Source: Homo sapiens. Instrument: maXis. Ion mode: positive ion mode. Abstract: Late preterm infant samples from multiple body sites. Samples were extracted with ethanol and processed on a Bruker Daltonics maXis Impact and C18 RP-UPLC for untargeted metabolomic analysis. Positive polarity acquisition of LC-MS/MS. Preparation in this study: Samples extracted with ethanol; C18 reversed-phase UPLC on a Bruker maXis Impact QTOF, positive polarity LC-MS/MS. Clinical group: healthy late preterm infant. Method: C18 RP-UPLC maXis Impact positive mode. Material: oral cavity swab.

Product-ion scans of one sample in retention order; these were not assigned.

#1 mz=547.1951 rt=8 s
m/z (Th) = 338.1074; 337.1043; 233.0776
I = 21; 100; 17

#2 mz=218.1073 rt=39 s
m/z (Th) = 218.1064; 216.0274; 215.0229; 197.0096; 179.0023; 124.0788; 105.0345; 95.0495
I = 35; 16; 100; 49; 30; 13; 87; 13

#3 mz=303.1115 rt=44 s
m/z (Th) = 303.1083; 207.0562; 206.0388; 205.0378; 191.0583; 189.0398; 187.0274; 169.0162; 163.0274; 157.0844; 154.0756; 151.0316; 145.0194; 115.0063
I = 15; 10; 10; 100; 13; 14; 100; 32; 10; 43; 12; 10; 11; 17

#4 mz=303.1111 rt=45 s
m/z (Th) = 303.1099; 209.0704; 205.0384; 191.0593; 189.0453; 187.0275; 169.0167; 163.0279; 157.0836; 145.0192; 133.0163; 127.0065; 115.0073; 105.0348
I = 15; 10; 100; 15; 9; 87; 25; 8; 32; 10; 19; 8; 17; 14

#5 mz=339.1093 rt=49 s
m/z (Th) = 337.1044; 285.0624; 257.0297; 245.0334; 215.0611; 215.0215; 209.0800; 207.0598; 201.0071; 163.0747; 157.0824; 149.0616; 105.0344
I = 100; 5; 5; 5; 5; 10; 8; 5; 5; 31; 26; 6; 39

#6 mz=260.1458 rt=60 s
m/z (Th) = 235.0853; 217.0736; 199.0646; 191.0596; 181.0535; 180.0906; 171.0854; 162.0807; 151.0704; 144.0622; 127.0518; 125.0953; 118.0470; 109.0423
I = 8; 48; 22; 5; 6; 61; 100; 10; 7; 19; 16; 6; 23; 5

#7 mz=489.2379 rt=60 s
m/z (Th) = 331.1324; 330.1296; 329.1273; 312.1200; 311.1164; 235.0844; 223.0493; 217.0742; 205.0380; 199.0636; 187.0275; 169.0170
I = 4; 16; 100; 6; 33; 5; 7; 14; 24; 4; 13; 6

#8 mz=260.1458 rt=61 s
m/z (Th) = 235.0838; 217.0747; 199.0643; 191.0590; 181.0532; 180.0905; 171.0859; 162.0806; 151.0702; 144.0617; 127.0521; 125.0961; 118.0477; 107.0859
I = 8; 40; 24; 5; 5; 47; 100; 11; 6; 19; 13; 9; 20; 5

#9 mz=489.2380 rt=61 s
m/z (Th) = 331.1337; 330.1299; 329.1268; 312.1190; 311.1176; 235.0856; 223.0470; 217.0747; 205.0381; 199.0645; 187.0276; 169.0177
I = 3; 18; 100; 5; 34; 5; 5; 11; 27; 4; 16; 4

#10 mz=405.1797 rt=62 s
m/z (Th) = 341.1593; 264.0821; 263.0798; 246.0726; 245.0694; 240.0954; 235.0849; 227.0577; 218.0785; 217.0748; 199.0645; 181.0524; 163.0746; 149.0591
I = 6; 5; 37; 5; 71; 4; 33; 9; 7; 100; 42; 6; 4; 4

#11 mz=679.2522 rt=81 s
m/z (Th) = 366.1395; 365.1360; 338.1087; 337.1042
I = 25; 100; 11; 50

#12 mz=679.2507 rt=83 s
m/z (Th) = 366.1381; 365.1359; 338.1075; 337.1045
I = 25; 100; 12; 60

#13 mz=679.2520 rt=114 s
m/z (Th) = 367.1384; 366.1404; 365.1370; 338.1069; 337.1055
I = 4; 24; 100; 13; 50

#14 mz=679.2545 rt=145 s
m/z (Th) = 367.1402; 366.1390; 365.1369; 339.1121; 338.1075; 337.1045
I = 4; 20; 100; 3; 9; 56

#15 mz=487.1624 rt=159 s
m/z (Th) = 485.2091; 303.0708; 302.0759; 301.0732; 299.1432; 299.1158; 210.0811; 209.0778
I = 4; 6; 16; 100; 3; 3; 5; 48

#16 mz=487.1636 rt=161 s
m/z (Th) = 485.2126; 302.0750; 301.0736; 299.1469; 299.1152; 283.1545; 281.1377; 279.1238; 277.1066; 261.0654; 243.0560; 241.1411; 210.0806; 209.0789
I = 10; 23; 100; 10; 11; 8; 22; 9; 9; 16; 10; 18; 7; 36

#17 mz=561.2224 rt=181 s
m/z (Th) = 405.1444; 389.1411; 388.1367; 387.1335; 337.1057; 311.1475; 250.0676; 249.0650; 232.0567; 231.0542; 213.0432
I = 5; 5; 20; 100; 7; 4; 7; 82; 4; 43; 10

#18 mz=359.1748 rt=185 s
m/z (Th) = 253.0930; 236.0879; 235.0853; 234.0725; 233.0693; 218.0773; 217.0747; 215.0592; 199.0636; 197.0491; 181.0532; 163.0752; 137.0602; 105.0343
I = 4; 7; 100; 4; 24; 6; 70; 14; 30; 4; 9; 22; 5; 18

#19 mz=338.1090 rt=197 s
m/z (Th) = 338.1053; 323.1983; 249.1124; 247.0863; 181.0497; 167.0690; 151.0398; 149.0619; 135.0812; 133.0990; 128.9859; 109.0619; 105.0324; 98.9755
I = 73; 38; 100; 37; 84; 66; 40; 46; 42; 42; 36; 38; 41; 64

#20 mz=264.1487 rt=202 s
m/z (Th) = 249.1460; 209.1543; 191.1449; 173.1330; 169.1231; 160.0774; 151.1115; 151.0721; 149.1315; 133.1002; 123.0805; 109.1014; 109.0660; 99.0443
I = 100; 53; 22; 18; 20; 19; 98; 21; 25; 25; 65; 92; 20; 21

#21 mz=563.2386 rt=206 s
m/z (Th) = 563.2393; 320.1098; 319.1066; 302.1003; 301.0960; 267.1571; 263.0804; 245.0697; 227.0591
I = 7; 13; 100; 6; 37; 3; 22; 12; 3

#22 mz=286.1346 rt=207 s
m/z (Th) = 286.1355; 257.0955; 251.1288; 245.0692; 233.1161; 209.1181; 205.1222; 160.0749; 151.0709; 139.0779; 125.0602; 123.0796; 111.0805; 101.0593
I = 32; 21; 33; 22; 17; 46; 24; 19; 18; 18; 100; 16; 19; 19

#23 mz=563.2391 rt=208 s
m/z (Th) = 563.2390; 337.1052; 321.1286; 320.1098; 319.1073; 307.1515; 302.1009; 301.0960; 291.1190; 285.1309; 267.1564; 263.0812; 247.0939; 245.0702
I = 7; 8; 6; 15; 100; 9; 7; 40; 6; 5; 10; 25; 13; 16

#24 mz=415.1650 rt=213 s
m/z (Th) = 415.1653; 281.0911; 264.0837; 263.0806; 246.0726; 245.0699; 227.0597; 209.0489; 189.0431
I = 7; 6; 10; 100; 8; 92; 30; 6; 4

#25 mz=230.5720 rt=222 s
m/z (Th) = 216.0264; 215.0228; 198.0164; 197.0124; 181.0394; 179.0014; 163.0283; 160.9911; 150.0631; 149.0601; 106.0378; 105.0343; 95.0499; 77.0401
I = 7; 81; 4; 54; 4; 30; 7; 16; 9; 47; 10; 100; 13; 8

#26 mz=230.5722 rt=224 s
m/z (Th) = 216.0261; 215.0234; 198.0162; 197.0121; 181.0386; 179.0013; 163.0279; 160.9907; 150.0637; 149.0599; 106.0372; 105.0344; 95.0496; 77.0397
I = 7; 87; 5; 64; 5; 34; 6; 15; 8; 45; 10; 100; 14; 8

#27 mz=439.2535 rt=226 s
m/z (Th) = 437.2521; 283.0241; 263.0811; 245.0685; 238.9993; 234.0814; 233.0786; 231.0983; 177.1128; 149.0599; 133.0866; 105.0346; 102.0683; 89.0610
I = 8; 5; 6; 6; 4; 4; 100; 6; 9; 4; 18; 3; 4; 18

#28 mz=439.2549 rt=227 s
m/z (Th) = 437.2512; 301.0973; 285.1175; 283.0268; 263.0800; 234.0819; 233.0788; 231.0983; 177.1121; 149.0601; 133.0866; 105.0348; 102.0674; 89.0609
I = 22; 10; 4; 5; 6; 5; 100; 15; 7; 5; 13; 5; 4; 10

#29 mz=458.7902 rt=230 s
m/z (Th) = 457.2364; 301.0956; 285.0646; 263.0801; 251.1609; 249.1454; 234.0803; 233.0794; 209.1170; 177.1119; 133.0866; 125.0612; 105.0335; 89.0608
I = 19; 13; 17; 31; 18; 37; 15; 100; 11; 20; 35; 11; 10; 33

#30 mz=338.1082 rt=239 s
m/z (Th) = 338.1084; 336.1857; 335.1824; 297.0474; 277.0956; 275.0590; 259.0843; 215.0268; 201.0182; 151.0751; 149.0953; 125.0969; 125.0610; 95.0511
I = 100; 52; 34; 26; 45; 27; 51; 35; 29; 34; 27; 45; 27; 27

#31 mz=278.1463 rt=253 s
m/z (Th) = 265.0973; 247.0856; 229.0751; 221.1060; 219.0912; 211.0633; 203.0959; 201.0817; 193.0733; 185.0860; 155.1063; 137.0961; 109.1027; 95.0859
I = 33; 100; 32; 59; 15; 13; 44; 11; 11; 22; 34; 12; 11; 15

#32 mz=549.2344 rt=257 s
m/z (Th) = 338.1093; 337.1053; 267.0869; 266.1445; 265.1433; 249.0770; 247.1336; 233.0793; 229.1237; 217.1217; 193.0860; 187.1117; 159.1159; 105.0336
I = 22; 100; 5; 6; 57; 8; 22; 14; 5; 9; 13; 6; 6; 21

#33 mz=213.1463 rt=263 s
m/z (Th) = 150.0629; 149.0599; 135.1165; 106.0388; 105.0716; 105.0344; 95.0490; 77.0392
I = 6; 49; 4; 8; 4; 100; 14; 7

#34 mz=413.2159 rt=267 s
m/z (Th) = 413.2170; 411.1979; 296.1003; 209.1179; 163.1113; 149.0971; 149.0606; 147.0788; 131.0831; 127.1122; 125.0959; 121.1012; 105.0337; 95.0878
I = 100; 38; 13; 23; 12; 23; 15; 11; 11; 15; 11; 14; 12; 11

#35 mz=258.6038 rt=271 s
m/z (Th) = 233.0360; 216.0282; 215.0232; 211.0289; 198.0162; 197.0127; 179.0021; 164.0789; 163.0753; 160.9915; 106.0380; 105.0341; 95.0497; 77.0404
I = 4; 5; 58; 4; 4; 43; 25; 5; 39; 10; 9; 100; 5; 3

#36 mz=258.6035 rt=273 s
m/z (Th) = 216.0275; 215.0232; 211.0282; 197.0127; 179.0019; 164.0791; 163.0762; 160.9915; 133.0177; 106.0380; 105.0343; 95.0503; 77.0399
I = 5; 56; 3; 39; 23; 5; 30; 11; 3; 9; 100; 5; 3

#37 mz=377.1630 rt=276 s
m/z (Th) = 313.0967; 296.0912; 295.0865; 277.0765; 258.1020; 215.0229; 209.0691; 206.0896; 197.0838; 197.0125; 191.0590; 179.0021; 160.9917; 105.0341
I = 24; 6; 42; 7; 100; 59; 11; 9; 22; 35; 8; 20; 8; 22

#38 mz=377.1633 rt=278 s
m/z (Th) = 313.0960; 295.0865; 277.0749; 258.1024; 215.0230; 209.0693; 206.0885; 197.0835; 197.0127; 191.0591; 179.0021; 160.9920; 145.0708; 105.0341
I = 31; 56; 10; 100; 78; 14; 12; 23; 48; 12; 26; 11; 8; 27

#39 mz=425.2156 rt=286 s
m/z (Th) = 425.2154; 423.2333; 199.0027; 181.0870; 180.9884; 163.0750; 152.9950; 151.1122; 149.0965; 149.0613; 135.0810; 125.0975; 109.0634; 99.0804
I = 100; 35; 8; 9; 25; 8; 10; 7; 8; 30; 10; 13; 8; 7

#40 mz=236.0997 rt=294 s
m/z (Th) = 227.0597; 209.0490; 201.0444; 189.0438; 183.0336; 175.0278; 172.0318; 171.0331; 163.0758; 153.0228; 149.0106; 105.0344; 95.0470; 77.0411
I = 25; 10; 6; 20; 5; 4; 4; 15; 25; 4; 4; 100; 6; 6

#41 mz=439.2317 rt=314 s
m/z (Th) = 439.2319; 437.2707; 436.2762; 227.1239; 209.1159; 189.0921; 161.0945; 151.1120; 149.0957; 149.0585; 107.0858; 105.0345; 97.0669; 93.0718
I = 100; 21; 48; 5; 8; 6; 6; 6; 7; 9; 8; 14; 5; 5

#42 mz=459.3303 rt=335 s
m/z (Th) = 459.3297; 457.3146; 457.2721; 457.2174; 263.0817; 261.1103; 245.1402; 233.0821; 215.0245; 149.0607; 135.0831; 107.0877; 105.0331; 97.1005
I = 100; 8; 5; 3; 3; 4; 4; 4; 3; 3; 2; 3; 3; 5

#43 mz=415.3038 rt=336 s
m/z (Th) = 415.3052; 413.2877; 245.1099; 209.1155; 163.0756; 145.1023; 125.0975; 123.0805; 121.0953; 119.0866; 107.0853; 105.0345; 97.1005; 95.0857
I = 100; 8; 4; 4; 4; 3; 4; 4; 4; 3; 4; 8; 4; 3

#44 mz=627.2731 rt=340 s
m/z (Th) = 627.2737; 625.3176; 625.0308; 624.3096; 624.0347; 457.1765; 453.1807; 439.1679; 436.2029; 337.1028; 279.2339; 227.1292; 213.1142; 133.0864
I = 70; 46; 15; 100; 61; 35; 29; 37; 15; 14; 15; 40; 17; 21

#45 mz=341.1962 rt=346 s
m/z (Th) = 341.1942; 197.0124; 189.0920; 179.0725; 164.0794; 163.1140; 163.0759; 153.0918; 151.1154; 135.0813; 109.1018; 107.0873; 106.0376; 105.0342
I = 7; 5; 5; 6; 5; 6; 100; 11; 7; 5; 6; 7; 6; 92

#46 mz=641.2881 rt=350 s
m/z (Th) = 641.2883; 639.3302; 472.1950; 471.1920; 454.1839; 453.1815; 415.1656; 337.1070; 335.2222; 301.0984; 263.0811; 245.0699; 228.1332; 227.1287
I = 100; 6; 10; 36; 19; 81; 10; 8; 5; 8; 25; 10; 8; 56

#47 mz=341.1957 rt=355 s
m/z (Th) = 341.1986; 339.1077; 285.1342; 259.1733; 164.0774; 163.0761; 149.0609; 137.0955; 135.1197; 125.0979; 121.1035; 109.1011; 106.0372; 105.0343
I = 23; 4; 8; 4; 6; 89; 5; 4; 4; 6; 4; 7; 4; 100

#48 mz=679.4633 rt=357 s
m/z (Th) = 679.4633; 677.4476; 677.3458; 368.2125; 367.2114; 366.1411; 365.2320; 365.1939; 365.1375; 338.1118; 337.2366; 337.1061; 335.2193; 333.2061
I = 100; 7; 4; 5; 28; 20; 15; 9; 90; 7; 5; 48; 12; 4

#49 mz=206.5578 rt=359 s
m/z (Th) = 202.0137; 198.0199; 197.0125; 184.0034; 180.0045; 179.0018; 160.9926; 150.9845; 117.0006; 106.0371; 105.0351; 95.0504; 77.0402; 56.9684
I = 4; 6; 87; 5; 6; 52; 17; 15; 5; 6; 100; 21; 12; 6

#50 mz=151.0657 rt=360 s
m/z (Th) = 149.0603; 106.0389; 105.0357; 96.0534; 95.0499; 77.0400
I = 16; 15; 100; 4; 30; 26

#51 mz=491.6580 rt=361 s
m/z (Th) = 476.1122; 475.1088; 389.0922; 371.0819; 335.1006; 334.0979; 285.0653; 267.0548; 215.0231; 197.0128; 179.0022; 150.0637; 149.0603; 105.0342
I = 9; 30; 10; 13; 13; 100; 9; 6; 11; 7; 4; 7; 64; 40

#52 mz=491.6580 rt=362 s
m/z (Th) = 476.1121; 475.1086; 389.0920; 371.0818; 335.1000; 334.0979; 285.0655; 267.0548; 215.0235; 197.0129; 179.0021; 150.0637; 149.0603; 105.0343
I = 8; 29; 9; 13; 12; 100; 9; 6; 10; 7; 4; 6; 62; 40

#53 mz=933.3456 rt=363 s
m/z (Th) = 638.2423; 637.2387; 621.2307; 620.2314; 619.2282; 469.0486
I = 4; 10; 12; 36; 100; 8

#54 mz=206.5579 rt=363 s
m/z (Th) = 202.0142; 198.0142; 197.0121; 184.0024; 179.0027; 168.9952; 160.9918; 150.9847; 117.0033; 106.0401; 105.0349; 95.0503; 77.0406; 56.9683
I = 4; 7; 67; 5; 42; 4; 21; 14; 9; 7; 100; 22; 19; 7

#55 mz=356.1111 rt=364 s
m/z (Th) = 311.0833; 215.0223; 197.0130; 179.0013; 149.0603; 119.0501; 105.0343
I = 5; 12; 8; 4; 100; 16; 50

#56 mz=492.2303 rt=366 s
m/z (Th) = 476.1136; 475.1087; 389.0920; 373.2267; 371.0811; 335.1000; 334.0982; 285.0663; 267.0534; 215.0230; 197.0138; 150.0639; 149.0601; 105.0344
I = 7; 28; 11; 8; 12; 11; 100; 11; 7; 13; 6; 8; 66; 41

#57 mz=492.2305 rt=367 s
m/z (Th) = 476.1133; 475.1083; 389.0931; 371.0815; 335.1027; 334.0973; 285.0648; 267.0531; 215.0229; 197.0135; 184.0746; 150.0638; 149.0606; 105.0344
I = 9; 27; 10; 12; 14; 100; 11; 6; 11; 7; 5; 8; 75; 40

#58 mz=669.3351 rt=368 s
m/z (Th) = 669.3364; 667.3150; 392.2424; 391.2395; 389.2215; 374.2316; 373.2281; 372.2150; 371.2128; 356.2220; 355.2164; 353.2000; 353.0805; 337.1071
I = 19; 5; 6; 35; 4; 23; 100; 3; 17; 4; 14; 6; 5; 8

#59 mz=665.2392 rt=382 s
m/z (Th) = 371.2132; 353.1287; 352.1253; 351.1221; 338.1095; 337.1059
I = 3; 4; 22; 100; 16; 71

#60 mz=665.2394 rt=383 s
m/z (Th) = 663.4310; 371.2110; 353.1283; 352.1264; 351.1221; 338.1101; 337.1052
I = 4; 7; 4; 24; 100; 18; 74
